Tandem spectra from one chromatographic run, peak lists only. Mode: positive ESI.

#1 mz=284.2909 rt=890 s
peak_list:
- {mz: 102.090, intensity: 0.16}
- {mz: 115.960, intensity: 0.12}
- {mz: 199.146, intensity: 0.15}
- {mz: 210.880, intensity: 0.20}
- {mz: 212.881, intensity: 0.11}
- {mz: 230.886, intensity: 0.16}
- {mz: 233.897, intensity: 0.11}
- {mz: 256.880, intensity: 0.12}
- {mz: 282.218, intensity: 0.23}
- {mz: 284.291, intensity: 1.00}

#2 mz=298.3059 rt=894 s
peak_list:
- {mz: 116.109, intensity: 0.08}
- {mz: 141.001, intensity: 0.07}
- {mz: 143.084, intensity: 0.08}
- {mz: 204.096, intensity: 0.09}
- {mz: 212.131, intensity: 0.08}
- {mz: 260.968, intensity: 0.07}
- {mz: 271.210, intensity: 0.07}
- {mz: 276.086, intensity: 0.08}
- {mz: 296.160, intensity: 0.08}
- {mz: 298.305, intensity: 1.00}

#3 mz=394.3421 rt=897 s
peak_list:
- {mz: 134.095, intensity: 0.17}
- {mz: 135.097, intensity: 0.02}
- {mz: 252.171, intensity: 0.01}
- {mz: 322.248, intensity: 0.05}
- {mz: 323.255, intensity: 0.03}
- {mz: 324.263, intensity: 0.01}
- {mz: 337.270, intensity: 0.01}
- {mz: 349.230, intensity: 0.01}
- {mz: 351.253, intensity: 0.01}
- {mz: 394.342, intensity: 1.00}

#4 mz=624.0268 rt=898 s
peak_list:
- {mz: 393.966, intensity: 0.04}
- {mz: 455.984, intensity: 0.03}
- {mz: 477.984, intensity: 0.06}
- {mz: 540.000, intensity: 0.13}
- {mz: 558.011, intensity: 0.04}
- {mz: 622.024, intensity: 1.00}

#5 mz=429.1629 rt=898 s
peak_list:
- {mz: 131.957, intensity: 0.73}
- {mz: 144.981, intensity: 1.00}
- {mz: 152.144, intensity: 0.48}
- {mz: 157.080, intensity: 0.45}
- {mz: 162.094, intensity: 0.45}
- {mz: 233.057, intensity: 0.48}
- {mz: 245.723, intensity: 0.56}
- {mz: 291.102, intensity: 0.47}
- {mz: 415.153, intensity: 0.62}
- {mz: 416.152, intensity: 0.57}

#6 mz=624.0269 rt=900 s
peak_list:
- {mz: 477.984, intensity: 0.04}
- {mz: 540.001, intensity: 0.13}
- {mz: 558.011, intensity: 0.05}
- {mz: 622.024, intensity: 1.00}

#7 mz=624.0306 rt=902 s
peak_list:
- {mz: 331.950, intensity: 0.03}
- {mz: 393.967, intensity: 0.05}
- {mz: 415.969, intensity: 0.03}
- {mz: 475.991, intensity: 0.06}
- {mz: 477.986, intensity: 0.06}
- {mz: 540.002, intensity: 0.14}
- {mz: 558.011, intensity: 0.05}
- {mz: 622.025, intensity: 1.00}

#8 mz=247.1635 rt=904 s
peak_list:
- {mz: 107.060, intensity: 0.18}
- {mz: 108.063, intensity: 0.10}
- {mz: 124.085, intensity: 1.00}
- {mz: 148.086, intensity: 0.51}
- {mz: 148.112, intensity: 0.10}
- {mz: 149.957, intensity: 0.10}
- {mz: 165.111, intensity: 0.15}
- {mz: 166.111, intensity: 0.12}
- {mz: 172.985, intensity: 0.11}
- {mz: 177.098, intensity: 0.12}

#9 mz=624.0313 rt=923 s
peak_list:
- {mz: 393.970, intensity: 0.03}
- {mz: 475.994, intensity: 0.03}
- {mz: 477.988, intensity: 0.06}
- {mz: 540.005, intensity: 0.13}
- {mz: 558.018, intensity: 0.04}
- {mz: 622.029, intensity: 1.00}

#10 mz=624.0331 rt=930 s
peak_list:
- {mz: 331.953, intensity: 0.03}
- {mz: 393.970, intensity: 0.03}
- {mz: 455.986, intensity: 0.04}
- {mz: 475.995, intensity: 0.04}
- {mz: 477.989, intensity: 0.06}
- {mz: 540.007, intensity: 0.14}
- {mz: 558.014, intensity: 0.06}
- {mz: 622.029, intensity: 1.00}

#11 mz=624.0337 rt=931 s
peak_list:
- {mz: 393.970, intensity: 0.05}
- {mz: 455.988, intensity: 0.03}
- {mz: 477.990, intensity: 0.05}
- {mz: 540.005, intensity: 0.12}
- {mz: 558.016, intensity: 0.05}
- {mz: 622.029, intensity: 1.00}
- {mz: 624.032, intensity: 0.03}

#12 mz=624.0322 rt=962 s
peak_list:
- {mz: 475.992, intensity: 0.03}
- {mz: 477.988, intensity: 0.05}
- {mz: 540.006, intensity: 0.11}
- {mz: 558.015, intensity: 0.04}
- {mz: 622.029, intensity: 1.00}

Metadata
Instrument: maXis
Method: aqueous extract, maXis
Run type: blank
Data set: Human dataset
